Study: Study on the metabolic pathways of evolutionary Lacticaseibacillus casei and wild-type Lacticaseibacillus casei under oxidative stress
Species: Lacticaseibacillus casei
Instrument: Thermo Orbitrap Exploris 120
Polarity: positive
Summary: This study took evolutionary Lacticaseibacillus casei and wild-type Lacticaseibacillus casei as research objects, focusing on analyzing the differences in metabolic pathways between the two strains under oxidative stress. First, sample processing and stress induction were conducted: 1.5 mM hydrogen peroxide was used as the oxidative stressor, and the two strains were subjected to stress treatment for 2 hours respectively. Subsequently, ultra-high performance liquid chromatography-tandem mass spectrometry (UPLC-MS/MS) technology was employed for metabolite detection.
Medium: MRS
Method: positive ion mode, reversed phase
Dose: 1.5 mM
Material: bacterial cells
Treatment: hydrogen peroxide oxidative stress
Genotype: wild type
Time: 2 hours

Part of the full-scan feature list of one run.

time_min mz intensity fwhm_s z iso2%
3.15 703.6552 2.6e6 3 3 -
3.15 465.7354 2.1e6 2 2 -
3.15 322.1762 1.1e7 2 1 -
3.15 433.2085 1.0e7 1 1 -
3.15 332.1817 8.4e6 4 1 -
3.15 304.1867 7.7e6 2 - -
3.15 290.1710 6.0e6 2 - -
3.15 171.1129 2.9e6 3 - -
3.15 344.2280 2.8e6 3 - -
3.15 512.2413 2.6e6 3 3 -
3.15 242.5093 2.2e6 1 - -
3.15 374.2285 2.1e6 2 - -
3.16 206.0945 7.5e6 2 - -
3.16 945.4377 6.0e6 2 2 -
3.16 251.6653 4.5e6 2 2 -
3.16 710.8624 3.9e6 3 2 -
3.16 316.1968 3.7e6 4 - -
3.16 409.1870 3.5e6 1 1 -
3.16 463.7122 3.1e6 3 - -
3.16 506.2974 3.1e6 2 - -
3.16 170.0600 3.0e6 2 - -
3.16 684.2727 2.8e6 2 - -
3.16 485.2495 2.8e6 2 - -
3.16 130.0655 2.6e6 1 - -
3.16 336.1555 2.5e6 3 - -
3.16 144.0808 2.5e6 2 - -
3.16 240.6541 2.4e6 5 - -
3.16 746.8564 2.1e6 3 2 -
3.16 521.2769 2.0e6 1 2 -
3.16 334.1976 1.9e6 3 - -
3.16 755.3571 1.4e7 3 1 -
3.16 378.1821 1.3e7 3 2 -
3.16 677.3260 6.5e6 2 2 -
3.16 616.2939 6.0e6 2 1 -
3.16 375.2235 3.8e6 2 - -
3.16 380.1820 2.6e6 2 - -
3.16 189.0685 2.3e6 2 - -
3.16 648.8144 2.1e6 2 2 -
3.16 634.3005 2.0e6 1 2 -
3.16 352.1865 1.9e6 2 - -
3.17 764.3641 6.2e6 3 - -
3.17 420.2401 4.8e6 2 - -
3.17 428.1585 2.8e6 1 - -
3.17 294.1447 2.8e6 2 - -
3.17 267.1338 1.9e6 2 - -
3.17 584.3040 1.2e7 2 1 -
3.17 343.1977 1.1e7 3 1 -
3.17 540.7934 1.0e7 2 2 -
3.17 428.2502 9.9e6 2 1 -
3.17 546.7697 8.2e6 4 2 -
3.17 484.2458 6.8e6 2 2 -
3.17 253.1182 5.5e6 2 - -
3.17 532.2563 4.7e6 3 2 -
3.17 674.8005 4.7e6 2 2 -
3.17 514.2814 3.6e6 3 2 -
3.17 237.1233 3.2e6 2 - -
3.17 472.2767 3.1e6 2 - -
3.17 461.2608 2.8e6 2 - -
3.17 293.1913 2.8e6 2 - -
3.17 942.9133 2.8e6 2 1 -
3.17 480.1991 2.6e6 2 - -
3.17 794.3793 2.6e6 3 2 -
3.18 594.2443 9.0e6 2 1 -
3.18 411.2352 5.5e6 2 - -
3.18 201.0450 5.4e6 2 - -
3.18 208.6468 4.4e6 3 - -
3.18 776.6994 2.1e6 3 3 -
3.18 670.8364 2.0e6 3 2 -
3.18 213.1233 2.0e6 5 - -
3.18 759.3694 2.0e6 2 - -
3.18 607.2966 2.8e6 3 2 -
3.18 939.9269 2.5e6 2 2 -
3.18 578.2910 2.5e6 2 2 -
3.18 837.3737 2.3e6 2 - -
3.18 967.4862 2.2e6 2 1 -
3.18 292.6555 2.1e6 3 - -
3.18 314.2074 1.9e6 3 - -
3.19 265.1959 8.3e6 2 2 -
3.19 691.3295 7.3e6 3 2 -
3.19 599.2989 5.2e6 3 2 -
3.19 390.1872 4.8e6 2 - -
3.19 498.2431 4.1e6 2 2 -
3.19 786.3637 3.8e6 4 - -
3.19 591.2754 3.7e6 3 2 -
3.19 459.2445 3.2e6 2 - -
3.19 679.3498 3.0e6 2 - -
3.19 318.2024 2.9e6 2 - -
3.19 765.3685 2.5e6 2 2 -
3.19 209.1385 2.5e6 2 - -
3.19 453.2337 2.4e6 3 - -
3.19 768.5374 2.4e6 1 - -
3.19 547.7727 2.3e6 3 2 -
3.19 682.3499 2.3e6 3 2 -
3.19 388.2191 2.1e6 4 - -
3.19 697.3387 1.9e6 2 2 -
3.19 790.3761 5.5e6 3 3 -
3.19 656.3456 5.1e6 4 - -
3.19 280.1293 4.4e6 2 - -
3.19 814.8811 4.4e6 3 2 -
3.19 846.7466 3.5e6 2 3 -
3.19 442.2140 2.4e6 3 - -
3.19 737.3391 2.3e6 2 2 -
3.19 713.3463 2.1e6 3 1 -
3.19 426.2164 1.9e6 3 2 -
3.20 592.2726 8.0e6 2 1 -
3.20 486.2559 6.2e6 2 1 -
3.20 262.1187 5.5e6 2 - -
3.20 558.2764 4.5e6 2 1 -
3.20 471.2564 4.2e6 3 - -
3.20 346.2337 3.4e6 2 - -
3.20 405.2114 2.9e6 2 - -
3.20 782.3738 2.9e6 2 2 -
3.20 258.6606 2.9e6 3 - -
3.20 362.1922 2.5e6 3 - -
3.20 541.5973 2.4e6 3 3 -
3.20 229.6577 2.2e6 3 - -
3.20 282.1343 2.1e6 4 - -
3.20 346.1975 8.3e6 2 1 -
3.20 362.7592 5.2e6 2 2 -
3.20 298.5201 5.0e6 2 3 -
3.20 368.1453 4.7e6 2 1 -
3.20 497.2723 4.4e6 3 1 -
3.20 429.2347 4.3e6 3 - -
3.20 201.1233 4.3e6 2 - -
3.20 504.2299 4.1e6 2 1 -
3.20 384.8712 3.6e6 3 3 -
3.20 674.3515 3.1e6 3 2 -
3.20 624.3370 2.9e6 2 1 -
3.20 447.2768 2.8e6 2 2 -
3.20 393.2238 2.6e6 3 - -
3.20 673.3147 2.6e6 3 - -
3.20 614.3139 2.2e6 4 - -
3.20 831.3837 2.2e6 2 - -
3.20 712.3646 1.9e6 4 - -
3.20 417.7091 1.9e6 2 - -
3.20 264.1448 7.1e6 2 2 -
3.20 357.1770 5.5e6 2 - -
3.20 490.7384 5.3e6 2 2 -
3.20 293.1134 5.2e6 2 - -
3.20 589.2863 3.9e6 3 2 -
3.20 625.7988 3.7e6 3 2 -
3.20 229.1259 2.6e6 2 - -
3.20 310.1400 2.4e6 2 - -
3.20 453.2033 2.1e6 2 - -
3.20 667.3110 2.1e6 3 - -
3.21 451.2191 9.8e6 2 1 -
3.21 261.1446 8.3e6 2 - -
3.21 518.2604 3.9e6 3 2 -
3.21 343.1793 2.6e6 2 - -
3.21 295.1652 2.5e6 1 - -
3.21 634.2826 2.4e6 3 1 -
3.21 295.1291 2.4e6 1 - -
3.21 819.7309 2.3e6 3 - -
3.21 351.2434 1.2e7 3 3 -
3.21 690.3262 1.2e7 2 2 -
3.21 800.3882 1.1e7 2 3 -
3.21 263.9351 1.1e7 2 - -
3.21 685.3523 9.7e6 2 1 -
3.21 378.2027 9.6e6 2 1 -
3.21 882.4697 7.5e6 2 1 -
3.21 661.8150 4.5e6 2 2 -
3.21 771.3684 3.1e6 3 3 -
3.21 324.1558 3.0e6 2 - -
3.21 243.6858 2.6e6 2 - -
3.21 630.3082 2.5e6 2 1 -
3.21 334.4790 2.4e6 4 - -
3.21 389.2397 2.4e6 3 - -
3.21 526.3615 2.3e6 4 2 -
3.21 323.1703 2.3e6 2 - -
3.21 531.2780 2.1e6 3 - -
3.21 334.7299 2.0e6 4 - -
3.21 649.8233 2.0e6 2 - -
3.21 475.2401 1.9e6 3 - -
3.21 557.2921 1.9e6 3 - -
3.22 472.2407 5.3e6 2 1 -
3.22 424.2015 4.7e6 2 2 -
3.22 631.7920 3.5e6 3 2 -
3.22 478.2700 3.2e6 2 2 -
3.22 606.2619 3.1e6 2 - -
3.22 242.1500 3.1e6 2 - -
3.22 440.2510 3.0e6 3 - -
3.22 523.7531 2.8e6 3 2 -
3.22 289.1439 2.7e6 2 - -
3.22 197.1285 2.6e6 3 - -
3.22 887.9163 2.3e6 2 2 -
3.22 618.2980 2.2e6 2 2 -
3.22 629.3278 2.2e6 3 - -
3.22 532.7731 8.4e6 2 2 -
3.22 271.5259 6.8e6 3 3 -
3.22 657.2737 4.8e6 2 1 -
3.22 252.9286 3.6e6 2 - -
3.22 243.1830 2.6e6 2 - -
3.22 453.5635 2.3e6 4 3 -
3.22 788.3793 1.9e6 2 1 -
3.22 462.7619 1.9e6 2 - -
3.23 610.3239 1.1e7 3 2 -
3.23 231.1704 1.1e7 2 1 -
3.23 252.6777 7.0e6 2 - -
3.23 440.2144 5.5e6 2 1 -
3.23 276.1344 4.5e6 2 - -
